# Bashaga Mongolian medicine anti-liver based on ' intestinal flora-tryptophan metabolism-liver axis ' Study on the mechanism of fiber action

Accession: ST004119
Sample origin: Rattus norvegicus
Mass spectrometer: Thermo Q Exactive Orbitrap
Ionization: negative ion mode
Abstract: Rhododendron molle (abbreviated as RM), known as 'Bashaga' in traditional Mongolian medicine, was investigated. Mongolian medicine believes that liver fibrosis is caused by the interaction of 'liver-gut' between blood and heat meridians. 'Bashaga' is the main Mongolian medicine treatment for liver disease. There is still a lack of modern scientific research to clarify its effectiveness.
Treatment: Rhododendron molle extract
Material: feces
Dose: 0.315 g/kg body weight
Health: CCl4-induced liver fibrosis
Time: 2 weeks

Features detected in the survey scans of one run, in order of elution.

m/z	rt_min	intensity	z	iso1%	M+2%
329.2154	8.64	1.4e5	-	-	-
709.4005	8.64	1.4e5	-	-	-
453.3213	8.64	1.2e5	-	-	-
570.1545	8.64	1.1e5	-	-	-
442.1342	8.64	1.0e5	-	-	-
568.1578	8.64	1.0e5	-	-	-
478.3616	8.64	9.4e4	-	-	-
535.2726	8.64	7.1e4	-	-	-
285.2433	8.64	6.5e4	-	-	-
245.9029	8.64	5.1e4	-	-	-
215.0011	8.64	4.3e4	-	-	-
529.3515	8.64	3.7e4	-	-	-
196.8105	8.64	3.4e4	-	-	-
475.3271	8.67	2.5e5	-	-	-
401.2694	8.67	1.9e5	-	-	-
462.3178	8.67	7.8e4	-	-	-
345.2462	8.67	4.7e4	-	-	-
343.2851	8.67	4.6e4	-	-	-
607.3302	8.67	4.4e4	-	-	-
116.9227	8.67	4.4e4	-	-	-
631.3087	8.67	4.3e4	-	-	-
467.2802	8.67	4.3e4	-	-	-
174.8629	8.67	3.3e4	-	-	-
595.2363	8.71	3.3e5	1	35	-
216.8803	8.71	2.8e5	-	-	-
608.1881	8.71	2.6e5	-	-	-
247.8920	8.71	2.1e5	-	-	-
218.8758	8.71	1.7e5	-	-	-
271.2277	8.71	1.4e5	-	-	-
610.3376	8.71	1.3e5	-	-	-
578.2457	8.71	1.3e5	-	-	-
146.9223	8.71	1.2e5	-	-	-
631.2125	8.71	1.1e5	-	-	-
226.9085	8.71	1.1e5	-	-	-
155.8644	8.71	1.1e5	-	-	-
469.2947	8.71	9.7e4	-	-	-
622.2550	8.71	9.1e4	-	-	-
592.3613	8.71	8.0e4	-	-	-
621.4361	8.71	6.2e4	-	-	-
445.2933	8.71	6.1e4	-	-	-
492.1085	8.71	5.7e4	-	-	-
197.9055	8.71	5.4e4	-	-	-
553.3737	8.71	5.4e4	-	-	-
220.8724	8.71	5.4e4	-	-	-
409.2957	8.71	5.2e4	-	-	-
249.8915	8.71	5.1e4	-	-	-
363.2209	8.71	5.0e4	-	-	-
228.9041	8.71	4.6e4	-	-	-
519.3163	8.71	4.5e4	-	-	-
153.8674	8.75	1.7e5	-	-	-
421.2956	8.75	8.9e4	-	-	-
234.8192	8.75	8.0e4	-	-	-
209.9182	8.75	6.4e4	-	-	-
627.3277	8.75	5.2e4	-	-	-
194.9234	8.75	4.0e4	-	-	-
505.3530	8.78	1.5e5	-	-	-
389.2695	8.78	1.5e5	1	32	-
405.3005	8.78	1.4e5	-	-	-
173.9251	8.78	1.3e5	-	-	-
611.2297	8.78	1.0e5	-	-	-
689.2493	8.78	5.9e4	-	-	-
549.3321	8.78	5.7e4	-	-	-
557.2735	8.78	4.1e4	-	-	-
578.3264	8.82	2.0e5	1	38	-
431.2794	8.82	4.0e4	-	-	-
477.1944	8.86	5.8e5	1	35	-
502.1343	8.86	4.3e5	-	-	-
517.3599	8.86	1.3e5	-	-	-
625.4679	8.86	1.3e5	-	-	-
582.1962	8.86	1.2e5	-	-	-
411.3476	8.86	1.1e5	1	38	-
482.3590	8.86	1.0e5	-	-	-
584.1924	8.86	9.3e4	-	-	-
671.2494	8.86	7.7e4	-	-	-
305.1755	8.86	6.3e4	-	-	-
134.8953	8.86	5.9e4	-	-	-
461.3120	8.86	5.7e4	-	-	-
487.3057	8.86	5.0e4	-	-	-
571.3263	8.86	4.5e4	-	-	-
325.1995	8.86	3.6e4	-	-	-
187.9278	8.86	3.4e4	-	-	-
450.2680	8.89	5.4e5	1	25	-
440.2649	8.89	4.1e5	-	-	-
445.2570	8.89	3.0e5	-	-	-
462.2472	8.89	2.8e5	-	-	-
532.1811	8.89	1.9e5	-	-	-
443.2928	8.89	1.9e5	-	-	-
524.3080	8.89	1.6e5	-	-	-
603.2620	8.89	1.5e5	1	43	82
618.1728	8.89	1.4e5	-	-	-
620.1686	8.89	1.3e5	-	-	-
593.3060	8.89	1.2e5	-	-	-
534.1773	8.89	1.1e5	-	-	-
269.2120	8.89	9.5e4	-	-	-
560.3377	8.89	7.9e4	-	-	-
365.2363	8.89	7.7e4	-	-	-
545.3314	8.89	7.1e4	-	-	-
148.9176	8.89	6.7e4	-	-	-
579.2910	8.89	5.5e4	-	-	-
471.3473	8.93	3.8e5	1	41	-
343.2310	8.93	8.8e4	-	-	-
525.3790	8.93	4.7e4	-	-	-
667.4199	8.93	4.7e4	-	-	-
431.3162	8.96	5.7e5	1	27	-
554.3175	8.96	4.5e5	-	-	-
433.2955	8.96	4.5e5	-	-	-
541.3166	8.96	4.4e5	1	23	-
453.3008	8.96	3.5e5	-	-	-
491.3219	8.96	1.5e5	-	-	-
527.3015	8.96	1.4e5	-	-	-
480.3091	8.96	1.4e5	-	-	-
450.2989	8.96	1.2e5	-	-	-
235.9255	8.96	8.8e4	-	-	-
343.2486	8.96	8.5e4	-	-	-
325.1839	8.96	8.1e4	-	-	-
500.2662	8.96	7.4e4	-	-	-
407.2800	8.96	6.9e4	-	-	-
387.2540	8.96	6.4e4	-	-	-
492.3095	8.96	6.2e4	-	-	-
521.2922	8.96	6.0e4	-	-	-
229.9154	8.96	4.9e4	-	-	-
455.2411	9.00	2.4e5	1	25	-
739.4113	9.00	1.7e5	-	-	-
192.9280	9.00	9.5e4	-	-	-
464.3821	9.00	9.5e4	-	-	-
326.9030	9.00	7.9e4	-	-	-
371.2437	9.00	7.7e4	-	-	-
538.3852	9.00	7.4e4	-	-	-
258.9155	9.00	7.3e4	-	-	-
626.4708	9.00	5.8e4	-	-	-
225.8968	9.00	5.7e4	-	-	-
275.9057	9.00	5.2e4	-	-	-
411.8805	9.00	4.2e4	-	-	-
290.8535	9.00	3.9e4	-	-	-
257.2118	9.04	5.1e5	1	20	-
563.3428	9.04	4.5e5	-	-	-
568.2174	9.04	1.2e5	-	-	-
833.4161	9.04	9.0e4	-	-	-
604.1935	9.04	8.7e4	-	-	-
588.2431	9.04	4.6e4	-	-	-
377.2153	9.04	4.2e4	-	-	-
469.3320	9.04	3.2e4	-	-	-
430.2991	9.07	5.5e5	1	22	-
436.0592	9.07	4.5e5	-	-	-
426.0307	9.07	3.1e5	-	-	-
428.0272	9.07	1.8e5	-	-	-
384.0881	9.07	1.3e5	-	-	-
496.3751	9.07	9.8e4	-	-	-
395.1525	9.07	6.1e4	-	-	-
507.3168	9.11	3.9e5	-	-	-
477.3581	9.11	3.5e5	1	31	-
463.3791	9.11	3.1e5	-	-	-
347.1712	9.11	2.9e5	-	-	-
460.1004	9.11	2.9e5	-	-	-
353.2152	9.11	2.0e5	1	23	-
401.0904	9.11	1.4e5	-	-	-
379.2309	9.11	5.6e4	-	-	-
410.2522	9.11	4.3e4	-	-	-
295.9221	9.11	3.5e4	-	-	-
536.1316	9.15	4.6e5	1	26	87
494.1893	9.15	3.5e5	-	-	-
657.3479	9.15	2.3e5	-	-	-
331.2310	9.15	1.7e5	1	19	-
347.2588	9.15	1.4e5	-	-	-
496.1860	9.15	1.3e5	-	-	-
551.3948	9.15	5.7e4	-	-	-
614.5354	9.15	5.6e4	1	57	-
533.3841	9.15	5.6e4	-	-	-
494.1057	9.15	5.5e4	-	-	-
179.8408	9.15	5.1e4	-	-	-
329.0279	9.15	4.5e4	-	-	-
111.0186	9.15	3.6e4	-	-	-
451.3272	9.18	5.3e5	1	23	-
459.3480	9.18	3.6e5	1	30	-
504.2183	9.18	2.4e5	1	31	-
476.2777	9.18	2.3e5	1	39	-
404.2798	9.18	2.2e5	-	-	-
499.2678	9.18	1.5e5	-	-	-
463.3432	9.18	1.4e5	1	29	-
517.0563	9.18	1.3e5	-	-	-
545.3312	9.18	1.1e5	-	-	-
515.0597	9.18	1.0e5	-	-	-
601.4098	9.18	9.8e4	-	-	-
509.2902	9.18	9.2e4	-	-	-
225.1490	9.18	6.1e4	-	-	-
519.0530	9.18	5.6e4	-	-	-
776.5128	9.18	5.2e4	-	-	-
352.1344	9.22	3.1e5	-	-	-
354.1880	9.22	3.1e5	1	22	-
295.2274	9.22	3.0e5	1	21	-
459.3115	9.22	2.7e5	1	32	-
369.1369	9.22	2.7e5	-	-	-
543.3689	9.22	1.8e5	-	-	-
394.0764	9.22	1.6e5	-	-	-
435.3483	9.22	1.5e5	1	41	-
489.3583	9.22	1.1e5	-	-	-
406.3043	9.22	4.2e4	-	-	-
355.2310	9.22	3.9e4	-	-	-
537.2888	9.25	7.3e4	-	-	-
116.9196	9.29	4.3e5	-	-	-
479.3374	9.29	3.2e5	-	-	-
461.3270	9.29	3.2e5	1	32	-
464.0936	9.29	2.8e5	-	-	-
299.2736	9.29	2.4e5	-	-	-
453.3006	9.29	1.4e5	-	-	-
623.4519	9.29	1.3e5	-	-	-
501.3201	9.29	1.2e5	-	-	-
416.1736	9.29	1.2e5	-	-	-
449.1843	9.29	1.1e5	-	-	-
548.2961	9.29	1.0e5	-	-	-
451.1425	9.29	9.8e4	-	-	-
601.2989	9.29	8.4e4	-	-	-
535.1581	9.29	8.4e4	-	-	-
580.2337	9.29	7.9e4	-	-	-
391.1539	9.29	5.5e4	-	-	-
465.3945	9.29	5.2e4	-	-	-
563.3426	9.33	5.5e5	1	34	-
435.2335	9.33	5.5e5	1	21	-
446.3266	9.33	4.4e5	1	25	-
415.1787	9.33	4.0e5	-	-	-
398.1760	9.33	3.5e5	-	-	-
428.1863	9.33	3.4e5	1	27	-
467.1720	9.33	3.3e5	-	-	-
397.1886	9.33	3.1e5	-	-	-
447.1890	9.33	3.1e5	-	-	-
499.1089	9.33	2.7e5	1	28	-
434.1525	9.33	2.7e5	-	-	-
440.1866	9.33	2.3e5	-	-	-
443.3160	9.33	2.0e5	-	-	-
527.3042	9.33	1.9e5	1	32	-
444.1811	9.33	1.8e5	-	-	-
298.2386	9.33	1.8e5	-	-	-
437.3631	9.33	1.6e5	1	34	-
580.3325	9.33	1.4e5	-	-	-
467.1569	9.33	1.3e5	-	-	-
481.1697	9.33	1.3e5	-	-	-
436.1495	9.33	1.2e5	-	-	-
389.1543	9.33	1.2e5	-	-	-
403.1791	9.33	1.2e5	-	-	-
442.1658	9.33	1.2e5	-	-	-
523.3052	9.33	1.1e5	-	-	-
428.1172	9.33	1.1e5	-	-	-
387.2902	9.33	1.0e5	-	-	-
457.2956	9.33	9.8e4	-	-	-
631.5256	9.33	9.4e4	1	48	-
391.2700	9.33	9.1e4	-	-	-
567.0954	9.33	8.6e4	-	-	-
464.1795	9.33	8.4e4	-	-	-
562.4212	9.33	8.3e4	-	-	-
469.1713	9.33	8.2e4	-	-	-
545.1137	9.33	7.9e4	-	-	-
458.2946	9.33	7.8e4	-	-	-
705.5285	9.33	6.6e4	-	-	-
265.1477	9.33	6.4e4	-	-	-
422.1283	9.33	5.6e4	-	-	-
553.3167	9.33	3.8e4	-	-	-
471.3471	9.36	2.9e5	1	36	-
433.2953	9.36	2.4e5	1	27	-
461.3634	9.36	2.4e5	-	-	-
531.3757	9.36	2.0e5	1	22	-
745.4338	9.36	1.9e5	-	-	-
365.2692	9.36	4.6e4	-	-	-
496.3276	9.40	2.2e5	-	-	-
507.3684	9.40	1.9e5	1	38	-
447.3114	9.40	1.5e5	-	-	-
118.8983	9.40	1.5e5	-	-	-
503.2098	9.40	1.2e5	-	-	-
425.2666	9.40	8.5e4	-	-	-
582.2319	9.40	8.0e4	-	-	-
427.2851	9.40	6.8e4	-	-	-
579.3297	9.40	6.8e4	-	-	-
152.8854	9.40	5.5e4	-	-	-
519.2780	9.40	4.2e4	-	-	-
471.2725	9.40	4.1e4	-	-	-
136.8976	9.40	3.7e4	-	-	-
604.1942	9.43	5.0e5	-	-	-
568.2168	9.43	4.5e5	-	-	-
606.1909	9.43	4.3e5	1	35	-
667.4207	9.43	3.9e5	1	37	-
570.2137	9.43	3.3e5	-	-	-
543.2778	9.43	3.3e5	-	-	-
476.2625	9.43	2.5e5	1	29	-
150.8883	9.43	2.0e5	-	-	-
454.2807	9.43	2.0e5	1	32	-
533.2570	9.43	1.0e5	-	-	-
336.2542	9.43	7.9e4	-	-	-
194.9234	9.43	6.1e4	-	-	-
321.0433	9.43	4.5e4	-	-	-
134.8881	9.43	3.7e4	-	-	-
119.8985	9.43	3.6e4	-	-	-
145.9300	9.43	3.4e4	-	-	-
413.2673	9.47	3.6e5	1	27	-
459.2726	9.47	2.7e5	-	-	-
425.3383	9.47	2.4e5	-	-	-
463.2153	9.47	1.5e5	-	-	-
405.3010	9.47	1.3e5	-	-	-
399.2664	9.47	1.2e5	-	-	-
512.3698	9.47	1.2e5	-	-	-
488.1548	9.47	1.1e5	-	-	-
551.3430	9.47	1.1e5	-	-	-
524.1314	9.47	7.6e4	-	-	-
120.8954	9.47	7.1e4	-	-	-
361.2594	9.47	7.0e4	-	-	-
481.2558	9.47	5.3e4	-	-	-
493.2625	9.47	4.9e4	-	-	-
247.8918	9.47	4.8e4	-	-	-
389.2695	9.50	3.3e5	1	30	-
409.2955	9.50	2.5e5	1	28	-
415.3174	9.50	2.4e5	-	-	-
432.3073	9.50	2.2e5	-	-	-
293.2483	9.50	2.1e5	1	20	-
453.3006	9.50	1.4e5	-	-	-
535.3999	9.50	9.9e4	1	36	-
571.3270	9.50	8.2e4	-	-	-
541.3159	9.50	8.2e4	-	-	-
490.1515	9.50	7.7e4	-	-	-
526.1287	9.50	7.1e4	-	-	-
588.3470	9.50	6.5e4	-	-	-
163.9124	9.50	5.7e4	-	-	-
345.2443	9.50	5.5e4	-	-	-
365.1999	9.50	4.3e4	-	-	-
521.2927	9.50	3.9e4	-	-	-
349.2744	9.50	3.6e4	-	-	-
473.3269	9.54	3.5e5	1	31	35
538.3227	9.54	2.7e5	1	24	-
816.5724	9.54	8.0e4	-	-	-
163.8963	9.54	6.1e4	-	-	-
148.9176	9.54	5.5e4	-	-	-
449.3271	9.54	5.4e4	-	-	-
325.1996	9.54	4.6e4	-	-	-
478.3608	9.54	4.0e4	-	-	-
324.2543	9.54	3.4e4	-	-	-
591.3182	9.58	4.3e5	1	38	-
401.2695	9.58	2.3e5	-	-	-
719.5307	9.58	1.3e5	-	-	-
506.3239	9.58	9.3e4	-	-	-
447.3476	9.58	9.0e4	-	-	-
485.3267	9.58	8.8e4	-	-	-
215.8679	9.58	4.3e4	-	-	-
127.8689	9.58	3.8e4	-	-	-
217.8649	9.58	3.8e4	-	-	-
627.4825	9.58	3.7e4	-	-	-
343.8930	9.58	3.4e4	-	-	-
457.3321	9.61	3.9e5	1	31	-
501.3196	9.61	1.1e5	1	27	-
471.3109	9.61	8.3e4	-	-	-
421.2954	9.61	6.5e4	-	-	-
517.3598	9.61	5.8e4	-	-	-
510.3906	9.61	5.7e4	-	-	-
275.9056	9.61	5.3e4	-	-	-
441.2313	9.61	3.7e4	-	-	-
426.1712	9.65	5.2e5	1	24	-
469.3318	9.65	4.2e5	-	-	-
416.1424	9.65	3.3e5	-	-	-
443.1734	9.65	2.0e5	-	-	-
363.2149	9.65	1.5e5	-	-	-
511.3418	9.65	1.4e5	-	-	-
685.3473	9.65	1.3e5	-	-	-
491.2947	9.65	1.1e5	-	-	-
394.8902	9.65	7.9e4	-	-	-
525.3223	9.65	4.4e4	-	-	-
351.1844	9.65	3.7e4	-	-	-
445.3319	9.69	5.6e5	1	25	-
112.9842	9.69	4.1e5	-	-	-
496.3275	9.69	1.7e5	1	36	-
325.2745	9.69	1.6e5	1	26	-
437.3267	9.69	1.4e5	-	-	-
585.3518	9.69	1.0e5	-	-	-
512.3699	9.69	9.2e4	-	-	-
636.3491	9.69	8.4e4	-	-	-
513.3197	9.69	5.9e4	-	-	-
640.2912	9.69	4.9e4	-	-	-
313.1109	9.72	3.5e5	1	13	-
342.1134	9.72	3.2e5	-	-	-
473.3630	9.72	2.5e5	1	33	-
467.3140	9.72	2.0e5	1	37	61
419.3164	9.72	1.5e5	-	-	-
494.3330	9.72	1.4e5	-	-	-
312.2541	9.72	1.3e5	-	-	-
321.2431	9.72	1.2e5	-	-	-
429.3007	9.72	1.1e5	1	30	-
388.3064	9.72	9.6e4	-	-	-
443.3486	9.72	9.5e4	-	-	-
332.0849	9.72	9.5e4	-	-	-
460.3385	9.72	8.1e4	-	-	-
371.2258	9.72	7.6e4	-	-	-
519.3471	9.72	5.7e4	-	-	-
523.3037	9.76	5.1e5	1	35	-
371.1526	9.76	4.8e5	-	-	-
354.1500	9.76	3.5e5	-	-	-
356.2051	9.76	1.9e5	-	-	-
647.3614	9.76	1.9e5	1	49	-
536.3371	9.76	1.4e5	-	-	-
407.2022	9.76	1.2e5	-	-	-
398.0890	9.76	1.1e5	-	-	-
605.4414	9.76	7.4e4	-	-	-
573.4152	9.76	6.7e4	-	-	-
643.4199	9.76	6.5e4	-	-	-
567.3318	9.76	4.9e4	-	-	-
157.9301	9.76	4.7e4	-	-	-
